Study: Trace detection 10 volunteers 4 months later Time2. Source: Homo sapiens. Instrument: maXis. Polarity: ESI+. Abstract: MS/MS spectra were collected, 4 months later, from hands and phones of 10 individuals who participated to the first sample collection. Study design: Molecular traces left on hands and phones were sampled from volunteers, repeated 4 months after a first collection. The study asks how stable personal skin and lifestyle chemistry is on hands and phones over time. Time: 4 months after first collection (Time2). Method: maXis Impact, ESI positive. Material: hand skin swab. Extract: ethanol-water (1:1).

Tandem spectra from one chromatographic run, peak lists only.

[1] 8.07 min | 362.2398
m/z 90.976, Int. 0.195 / m/z 121.037, Int. 0.102 / m/z 149.023, Int. 0.143 / m/z 158.970, Int. 0.095 / m/z 217.143, Int. 0.107 / m/z 226.951, Int. 0.282 / m/z 265.137, Int. 0.099 / m/z 268.276, Int. 0.092 / m/z 286.279, Int. 0.095 / m/z 362.243, Int. 1.000

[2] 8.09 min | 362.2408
m/z 90.977, Int. 0.143 / m/z 99.115, Int. 0.084 / m/z 150.024, Int. 0.069 / m/z 158.964, Int. 0.064 / m/z 228.274, Int. 0.073 / m/z 292.917, Int. 0.062 / m/z 302.217, Int. 0.065 / m/z 342.309, Int. 0.070 / m/z 360.419, Int. 0.090 / m/z 362.244, Int. 1.000

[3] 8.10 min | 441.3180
m/z 79.095, Int. 0.522 / m/z 109.096, Int. 0.533 / m/z 113.056, Int. 0.522 / m/z 147.118, Int. 0.533 / m/z 161.015, Int. 0.611 / m/z 226.212, Int. 0.722 / m/z 325.264, Int. 0.700 / m/z 372.227, Int. 0.544 / m/z 401.294, Int. 0.666 / m/z 439.350, Int. 1.000

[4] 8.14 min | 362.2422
m/z 90.976, Int. 0.164 / m/z 99.114, Int. 0.106 / m/z 149.027, Int. 0.229 / m/z 158.959, Int. 0.116 / m/z 226.953, Int. 0.285 / m/z 247.134, Int. 0.097 / m/z 265.142, Int. 0.108 / m/z 325.214, Int. 0.103 / m/z 334.318, Int. 0.093 / m/z 362.243, Int. 1.000

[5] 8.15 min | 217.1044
m/z 90.973, Int. 0.092 / m/z 158.078, Int. 0.101 / m/z 217.106, Int. 1.000

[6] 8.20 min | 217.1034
m/z 90.975, Int. 0.115 / m/z 107.964, Int. 0.122 / m/z 113.985, Int. 0.066 / m/z 217.105, Int. 1.000

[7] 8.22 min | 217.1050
m/z 80.946, Int. 0.077 / m/z 90.973, Int. 0.105 / m/z 99.031, Int. 0.058 / m/z 107.972, Int. 0.091 / m/z 110.962, Int. 0.063 / m/z 157.062, Int. 0.086 / m/z 214.007, Int. 0.038 / m/z 217.105, Int. 1.000

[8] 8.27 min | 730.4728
m/z 614.384, Int. 0.142 / m/z 664.434, Int. 0.750 / m/z 664.943, Int. 0.263 / m/z 665.439, Int. 0.149 / m/z 686.437, Int. 0.403 / m/z 694.432, Int. 0.190 / m/z 715.231, Int. 0.171 / m/z 728.482, Int. 0.193 / m/z 728.967, Int. 0.188 / m/z 730.473, Int. 1.000

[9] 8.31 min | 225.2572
m/z 85.101, Int. 0.406 / m/z 90.978, Int. 0.295 / m/z 99.115, Int. 0.377 / m/z 114.136, Int. 0.237 / m/z 115.963, Int. 0.266 / m/z 141.154, Int. 0.251 / m/z 143.957, Int. 0.251 / m/z 158.966, Int. 1.000 / m/z 179.092, Int. 0.271 / m/z 200.977, Int. 0.242

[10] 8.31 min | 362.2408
m/z 90.976, Int. 0.174 / m/z 99.118, Int. 0.062 / m/z 149.024, Int. 0.123 / m/z 158.990, Int. 0.081 / m/z 191.066, Int. 0.065 / m/z 200.855, Int. 0.062 / m/z 226.951, Int. 0.269 / m/z 297.163, Int. 0.061 / m/z 312.859, Int. 0.062 / m/z 362.242, Int. 1.000

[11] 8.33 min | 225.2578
m/z 85.103, Int. 0.536 / m/z 90.976, Int. 1.000 / m/z 97.103, Int. 0.310 / m/z 98.104, Int. 0.298 / m/z 158.966, Int. 0.714 / m/z 176.976, Int. 0.494 / m/z 184.201, Int. 0.393 / m/z 184.988, Int. 0.411 / m/z 202.993, Int. 0.298 / m/z 209.184, Int. 0.322

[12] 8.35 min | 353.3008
m/z 95.022, Int. 0.104 / m/z 96.886, Int. 0.081 / m/z 101.047, Int. 0.116 / m/z 111.113, Int. 0.087 / m/z 216.925, Int. 0.203 / m/z 331.300, Int. 0.244 / m/z 331.765, Int. 0.084 / m/z 332.304, Int. 0.092 / m/z 351.278, Int. 0.106 / m/z 353.301, Int. 1.000

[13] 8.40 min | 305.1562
m/z 89.056, Int. 0.073 / m/z 172.159, Int. 0.055 / m/z 179.116, Int. 0.006 / m/z 301.737, Int. 0.050 / m/z 303.194, Int. 0.049 / m/z 303.360, Int. 0.019 / m/z 305.159, Int. 1.000

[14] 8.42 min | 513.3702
m/z 115.112, Int. 0.199 / m/z 116.116, Int. 0.150 / m/z 173.154, Int. 0.191 / m/z 185.135, Int. 0.135 / m/z 387.243, Int. 0.148 / m/z 387.274, Int. 0.137 / m/z 429.287, Int. 0.170 / m/z 488.341, Int. 0.141 / m/z 511.393, Int. 0.256 / m/z 513.377, Int. 1.000

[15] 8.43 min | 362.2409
m/z 90.974, Int. 0.257 / m/z 149.021, Int. 0.089 / m/z 158.961, Int. 0.094 / m/z 173.160, Int. 0.091 / m/z 195.087, Int. 0.105 / m/z 226.953, Int. 0.363 / m/z 297.184, Int. 0.112 / m/z 358.091, Int. 0.047 / m/z 360.366, Int. 0.065 / m/z 362.240, Int. 1.000

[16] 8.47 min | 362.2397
m/z 90.975, Int. 0.111 / m/z 99.112, Int. 0.063 / m/z 149.024, Int. 0.052 / m/z 158.962, Int. 0.070 / m/z 226.954, Int. 0.213 / m/z 227.956, Int. 0.052 / m/z 304.252, Int. 0.050 / m/z 305.170, Int. 0.049 / m/z 346.157, Int. 0.077 / m/z 362.243, Int. 1.000

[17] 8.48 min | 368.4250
m/z 81.076, Int. 0.062 / m/z 111.042, Int. 0.060 / m/z 265.248, Int. 0.045 / m/z 302.145, Int. 0.052 / m/z 322.182, Int. 0.043 / m/z 329.247, Int. 0.155 / m/z 350.198, Int. 0.047 / m/z 366.129, Int. 0.045 / m/z 366.262, Int. 0.045 / m/z 368.422, Int. 1.000

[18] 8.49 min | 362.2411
m/z 90.974, Int. 0.101 / m/z 158.964, Int. 0.085 / m/z 171.012, Int. 0.049 / m/z 222.193, Int. 0.059 / m/z 226.951, Int. 0.103 / m/z 295.088, Int. 0.041 / m/z 305.153, Int. 0.035 / m/z 323.197, Int. 0.039 / m/z 347.165, Int. 0.037 / m/z 362.242, Int. 1.000

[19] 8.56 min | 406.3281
m/z 226.953, Int. 0.096 / m/z 291.315, Int. 0.096 / m/z 345.176, Int. 0.087 / m/z 346.201, Int. 0.107 / m/z 360.319, Int. 0.132 / m/z 361.311, Int. 0.160 / m/z 365.317, Int. 0.089 / m/z 375.012, Int. 0.116 / m/z 404.246, Int. 0.087 / m/z 406.330, Int. 1.000

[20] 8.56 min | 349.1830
m/z 109.100, Int. 0.083 / m/z 140.106, Int. 0.075 / m/z 141.126, Int. 0.079 / m/z 157.122, Int. 0.067 / m/z 262.061, Int. 0.097 / m/z 279.122, Int. 0.074 / m/z 285.892, Int. 0.074 / m/z 321.318, Int. 0.082 / m/z 341.327, Int. 0.085 / m/z 349.185, Int. 1.000

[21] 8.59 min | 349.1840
m/z 97.103, Int. 0.113 / m/z 125.094, Int. 0.098 / m/z 125.132, Int. 0.087 / m/z 129.985, Int. 0.076 / m/z 181.047, Int. 0.093 / m/z 209.179, Int. 0.101 / m/z 301.232, Int. 0.079 / m/z 304.264, Int. 0.100 / m/z 305.259, Int. 0.095 / m/z 349.182, Int. 1.000

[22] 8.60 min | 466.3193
m/z 155.100, Int. 0.034 / m/z 181.093, Int. 0.034 / m/z 193.135, Int. 0.025 / m/z 287.209, Int. 0.031 / m/z 383.262, Int. 0.029 / m/z 418.322, Int. 0.027 / m/z 438.244, Int. 0.027 / m/z 456.470, Int. 0.026 / m/z 463.361, Int. 0.030 / m/z 466.319, Int. 1.000

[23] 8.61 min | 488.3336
m/z 90.971, Int. 0.093 / m/z 212.125, Int. 0.091 / m/z 226.951, Int. 0.115 / m/z 349.192, Int. 0.085 / m/z 351.199, Int. 0.123 / m/z 363.786, Int. 0.085 / m/z 414.376, Int. 0.085 / m/z 421.325, Int. 0.085 / m/z 485.328, Int. 0.088 / m/z 488.330, Int. 1.000

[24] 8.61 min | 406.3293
m/z 270.001, Int. 0.082 / m/z 270.973, Int. 0.082 / m/z 340.283, Int. 0.080 / m/z 359.083, Int. 0.041 / m/z 360.322, Int. 0.307 / m/z 361.329, Int. 0.109 / m/z 362.310, Int. 0.018 / m/z 404.211, Int. 0.121 / m/z 404.358, Int. 0.041 / m/z 406.331, Int. 1.000

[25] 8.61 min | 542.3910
m/z 81.029, Int. 0.397 / m/z 115.111, Int. 1.000 / m/z 117.092, Int. 0.470 / m/z 173.154, Int. 0.518 / m/z 185.132, Int. 0.347 / m/z 214.153, Int. 0.752 / m/z 233.176, Int. 0.298 / m/z 243.171, Int. 0.302 / m/z 272.192, Int. 0.201 / m/z 429.273, Int. 0.222

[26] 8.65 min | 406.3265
m/z 200.948, Int. 0.098 / m/z 202.025, Int. 0.118 / m/z 358.306, Int. 0.110 / m/z 359.162, Int. 0.108 / m/z 360.322, Int. 0.329 / m/z 361.323, Int. 0.277 / m/z 362.348, Int. 0.106 / m/z 365.286, Int. 0.106 / m/z 366.257, Int. 0.131 / m/z 406.332, Int. 1.000

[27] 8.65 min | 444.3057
m/z 109.100, Int. 0.210 / m/z 157.099, Int. 0.238 / m/z 219.159, Int. 0.290 / m/z 226.951, Int. 0.371 / m/z 242.929, Int. 0.234 / m/z 386.338, Int. 0.210 / m/z 405.327, Int. 0.206 / m/z 410.337, Int. 0.218 / m/z 441.331, Int. 0.218 / m/z 444.301, Int. 1.000

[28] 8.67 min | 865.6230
m/z 337.100, Int. 0.062 / m/z 430.182, Int. 0.072 / m/z 477.363, Int. 0.085 / m/z 515.894, Int. 0.060 / m/z 593.830, Int. 0.064 / m/z 764.530, Int. 0.063 / m/z 835.438, Int. 0.069 / m/z 861.910, Int. 0.063 / m/z 863.395, Int. 0.076 / m/z 865.621, Int. 1.000

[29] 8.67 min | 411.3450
m/z 164.146, Int. 0.070 / m/z 221.188, Int. 0.071 / m/z 226.955, Int. 0.086 / m/z 261.253, Int. 0.067 / m/z 320.323, Int. 0.105 / m/z 372.065, Int. 0.065 / m/z 376.319, Int. 0.185 / m/z 377.324, Int. 0.071 / m/z 409.212, Int. 0.064 / m/z 411.344, Int. 1.000

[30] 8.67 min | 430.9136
m/z 90.973, Int. 0.343 / m/z 158.967, Int. 0.417 / m/z 159.083, Int. 0.241 / m/z 189.151, Int. 0.255 / m/z 226.951, Int. 1.000 / m/z 227.961, Int. 0.264 / m/z 243.071, Int. 0.231 / m/z 303.215, Int. 0.227 / m/z 393.295, Int. 0.629 / m/z 429.310, Int. 0.417

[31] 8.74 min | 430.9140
m/z 90.977, Int. 0.308 / m/z 158.961, Int. 0.500 / m/z 164.989, Int. 0.180 / m/z 197.007, Int. 0.160 / m/z 226.949, Int. 1.000 / m/z 226.994, Int. 0.195 / m/z 347.765, Int. 0.163 / m/z 362.344, Int. 0.160 / m/z 429.235, Int. 0.288 / m/z 429.376, Int. 0.198

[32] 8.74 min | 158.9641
m/z 90.976, Int. 1.000

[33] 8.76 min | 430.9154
m/z 90.975, Int. 0.955 / m/z 99.116, Int. 0.256 / m/z 150.131, Int. 0.307 / m/z 158.964, Int. 1.000 / m/z 213.140, Int. 0.307 / m/z 226.952, Int. 0.925 / m/z 227.273, Int. 0.292 / m/z 227.952, Int. 0.387 / m/z 362.947, Int. 0.352 / m/z 428.236, Int. 0.347

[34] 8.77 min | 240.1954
m/z 90.974, Int. 0.124 / m/z 124.114, Int. 0.098 / m/z 126.971, Int. 0.098 / m/z 133.087, Int. 0.141 / m/z 152.109, Int. 0.152 / m/z 153.170, Int. 0.103 / m/z 181.154, Int. 0.124 / m/z 199.088, Int. 0.098 / m/z 223.166, Int. 0.098 / m/z 240.197, Int. 1.000

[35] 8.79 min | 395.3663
m/z 107.085, Int. 0.355 / m/z 145.102, Int. 0.398 / m/z 147.114, Int. 0.348 / m/z 215.180, Int. 0.240 / m/z 255.209, Int. 0.283 / m/z 326.666, Int. 0.251 / m/z 329.240, Int. 0.441 / m/z 393.213, Int. 0.885 / m/z 393.297, Int. 0.609 / m/z 395.367, Int. 1.000

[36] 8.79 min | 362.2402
m/z 90.976, Int. 0.111 / m/z 92.979, Int. 0.070 / m/z 158.964, Int. 0.144 / m/z 171.137, Int. 0.083 / m/z 201.005, Int. 0.057 / m/z 226.954, Int. 0.259 / m/z 243.808, Int. 0.056 / m/z 339.843, Int. 0.068 / m/z 360.324, Int. 0.784 / m/z 362.242, Int. 1.000

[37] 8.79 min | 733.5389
m/z 194.088, Int. 0.136 / m/z 226.950, Int. 0.167 / m/z 393.294, Int. 0.190 / m/z 658.884, Int. 0.120 / m/z 672.455, Int. 0.140 / m/z 730.496, Int. 0.113 / m/z 731.472, Int. 0.305 / m/z 731.543, Int. 0.134 / m/z 731.967, Int. 0.172 / m/z 733.543, Int. 1.000

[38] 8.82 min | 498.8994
m/z 90.976, Int. 0.371 / m/z 158.962, Int. 0.568 / m/z 165.119, Int. 0.216 / m/z 185.168, Int. 0.205 / m/z 226.952, Int. 1.000 / m/z 226.987, Int. 0.277 / m/z 307.891, Int. 0.223 / m/z 362.930, Int. 0.313 / m/z 466.832, Int. 0.209 / m/z 497.358, Int. 0.435

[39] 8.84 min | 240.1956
m/z 90.975, Int. 0.136 / m/z 91.055, Int. 0.151 / m/z 95.082, Int. 0.136 / m/z 112.119, Int. 0.102 / m/z 139.114, Int. 0.123 / m/z 177.114, Int. 0.146 / m/z 181.159, Int. 0.232 / m/z 184.132, Int. 0.117 / m/z 222.193, Int. 0.138 / m/z 240.195, Int. 1.000

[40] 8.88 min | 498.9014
m/z 90.994, Int. 0.165 / m/z 158.961, Int. 0.287 / m/z 213.120, Int. 0.165 / m/z 226.951, Int. 1.000 / m/z 227.012, Int. 0.154 / m/z 241.186, Int. 0.159 / m/z 294.932, Int. 0.299 / m/z 313.218, Int. 0.156 / m/z 456.853, Int. 0.154 / m/z 497.374, Int. 0.238

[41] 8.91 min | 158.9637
m/z 90.976, Int. 1.000 / m/z 91.003, Int. 0.029 / m/z 103.955, Int. 0.121 / m/z 108.988, Int. 0.064 / m/z 158.961, Int. 0.119

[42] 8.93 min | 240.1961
m/z 110.059, Int. 0.063 / m/z 111.076, Int. 0.096 / m/z 120.934, Int. 0.101 / m/z 125.099, Int. 0.074 / m/z 132.986, Int. 0.063 / m/z 163.148, Int. 0.105 / m/z 181.157, Int. 0.230 / m/z 240.196, Int. 1.000

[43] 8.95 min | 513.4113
m/z 90.979, Int. 0.064 / m/z 107.964, Int. 0.090 / m/z 142.939, Int. 0.156 / m/z 144.932, Int. 0.063 / m/z 158.965, Int. 0.082 / m/z 226.943, Int. 0.062 / m/z 233.113, Int. 0.059 / m/z 511.296, Int. 0.059 / m/z 511.596, Int. 0.060 / m/z 513.414, Int. 1.000

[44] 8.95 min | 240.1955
m/z 97.098, Int. 0.099 / m/z 114.091, Int. 0.150 / m/z 124.073, Int. 0.141 / m/z 125.093, Int. 0.446 / m/z 126.096, Int. 0.150 / m/z 158.966, Int. 0.177 / m/z 181.157, Int. 0.177 / m/z 218.044, Int. 0.159 / m/z 240.198, Int. 1.000

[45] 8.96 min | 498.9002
m/z 90.977, Int. 0.164 / m/z 90.992, Int. 0.203 / m/z 158.962, Int. 0.689 / m/z 226.951, Int. 1.000 / m/z 227.959, Int. 0.152 / m/z 320.869, Int. 0.152 / m/z 360.322, Int. 0.242 / m/z 362.921, Int. 0.379 / m/z 430.928, Int. 0.349 / m/z 434.321, Int. 0.266

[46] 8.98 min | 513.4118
m/z 142.902, Int. 0.126 / m/z 142.940, Int. 0.216 / m/z 144.936, Int. 0.108 / m/z 242.926, Int. 0.116 / m/z 318.321, Int. 0.108 / m/z 378.915, Int. 0.112 / m/z 430.930, Int. 0.108 / m/z 510.539, Int. 0.102 / m/z 510.841, Int. 0.110 / m/z 513.411, Int. 1.000

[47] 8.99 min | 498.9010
m/z 90.977, Int. 0.523 / m/z 158.964, Int. 0.900 / m/z 167.004, Int. 0.293 / m/z 226.951, Int. 1.000 / m/z 227.967, Int. 0.309 / m/z 362.934, Int. 0.633 / m/z 414.219, Int. 0.314 / m/z 430.908, Int. 0.450 / m/z 497.302, Int. 0.298 / m/z 497.374, Int. 0.482

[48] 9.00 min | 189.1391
m/z 108.899, Int. 0.156 / m/z 121.002, Int. 0.047 / m/z 147.950, Int. 0.110 / m/z 149.119, Int. 0.121 / m/z 149.936, Int. 0.140 / m/z 160.112, Int. 0.151 / m/z 165.941, Int. 0.101 / m/z 189.138, Int. 1.000

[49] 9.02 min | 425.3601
m/z 164.144, Int. 0.081 / m/z 237.995, Int. 0.099 / m/z 240.226, Int. 0.088 / m/z 242.855, Int. 0.087 / m/z 245.103, Int. 0.110 / m/z 273.032, Int. 0.081 / m/z 325.319, Int. 0.083 / m/z 380.382, Int. 0.118 / m/z 423.351, Int. 0.092 / m/z 425.358, Int. 1.000

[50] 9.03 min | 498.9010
m/z 90.975, Int. 0.164 / m/z 158.965, Int. 0.684 / m/z 226.954, Int. 1.000 / m/z 228.953, Int. 0.155 / m/z 230.927, Int. 0.195 / m/z 294.937, Int. 0.353 / m/z 362.929, Int. 0.430 / m/z 380.281, Int. 0.195 / m/z 414.313, Int. 0.186 / m/z 457.335, Int. 0.164

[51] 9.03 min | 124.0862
m/z 82.034, Int. 0.039 / m/z 105.925, Int. 0.105 / m/z 105.952, Int. 0.239 / m/z 124.089, Int. 1.000

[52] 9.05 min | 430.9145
m/z 90.977, Int. 0.301 / m/z 125.059, Int. 0.165 / m/z 129.994, Int. 0.138 / m/z 149.133, Int. 0.180 / m/z 158.963, Int. 0.528 / m/z 190.168, Int. 0.136 / m/z 226.951, Int. 1.000 / m/z 362.927, Int. 0.327 / m/z 412.367, Int. 0.156 / m/z 429.373, Int. 0.864

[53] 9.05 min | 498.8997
m/z 90.979, Int. 0.132 / m/z 158.962, Int. 0.516 / m/z 226.952, Int. 1.000 / m/z 227.013, Int. 0.151 / m/z 360.318, Int. 0.173 / m/z 362.923, Int. 0.257 / m/z 430.964, Int. 0.138 / m/z 453.186, Int. 0.132 / m/z 466.333, Int. 0.154 / m/z 475.406, Int. 0.146

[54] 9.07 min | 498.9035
m/z 158.962, Int. 0.566 / m/z 171.108, Int. 0.235 / m/z 226.953, Int. 1.000 / m/z 362.356, Int. 0.215 / m/z 362.925, Int. 0.315 / m/z 430.910, Int. 0.273 / m/z 431.922, Int. 0.196 / m/z 496.330, Int. 0.190 / m/z 496.773, Int. 0.187 / m/z 497.385, Int. 0.254

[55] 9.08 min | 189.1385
m/z 106.906, Int. 0.104 / m/z 134.092, Int. 0.148 / m/z 146.954, Int. 0.132 / m/z 147.930, Int. 0.118 / m/z 149.126, Int. 0.137 / m/z 165.995, Int. 0.104 / m/z 174.120, Int. 0.114 / m/z 175.934, Int. 0.125 / m/z 189.139, Int. 1.000

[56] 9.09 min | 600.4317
m/z 173.153, Int. 0.830 / m/z 175.132, Int. 0.430 / m/z 185.135, Int. 1.000 / m/z 214.156, Int. 0.661 / m/z 226.952, Int. 0.303 / m/z 243.174, Int. 0.509 / m/z 272.200, Int. 0.545 / m/z 301.216, Int. 0.542 / m/z 330.245, Int. 0.312 / m/z 369.266, Int. 0.439

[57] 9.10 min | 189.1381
m/z 108.903, Int. 0.157 / m/z 147.092, Int. 0.108 / m/z 171.109, Int. 0.178 / m/z 173.148, Int. 0.022 / m/z 174.129, Int. 0.114 / m/z 189.138, Int. 1.000

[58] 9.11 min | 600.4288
m/z 81.030, Int. 0.378 / m/z 115.110, Int. 0.334 / m/z 117.094, Int. 0.538 / m/z 173.152, Int. 1.000 / m/z 175.133, Int. 0.308 / m/z 185.134, Int. 0.640 / m/z 214.157, Int. 0.756 / m/z 226.950, Int. 0.372 / m/z 243.179, Int. 0.701 / m/z 272.197, Int. 0.631

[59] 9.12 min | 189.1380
m/z 76.908, Int. 0.239 / m/z 134.096, Int. 0.159 / m/z 147.932, Int. 0.192 / m/z 148.109, Int. 0.069 / m/z 149.119, Int. 0.203 / m/z 189.141, Int. 1.000

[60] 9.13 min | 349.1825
m/z 98.100, Int. 0.027 / m/z 111.080, Int. 0.023 / m/z 192.936, Int. 0.022 / m/z 281.047, Int. 0.037 / m/z 282.942, Int. 0.025 / m/z 303.246, Int. 0.034 / m/z 306.282, Int. 0.028 / m/z 307.258, Int. 0.026 / m/z 321.310, Int. 0.025 / m/z 349.184, Int. 1.000
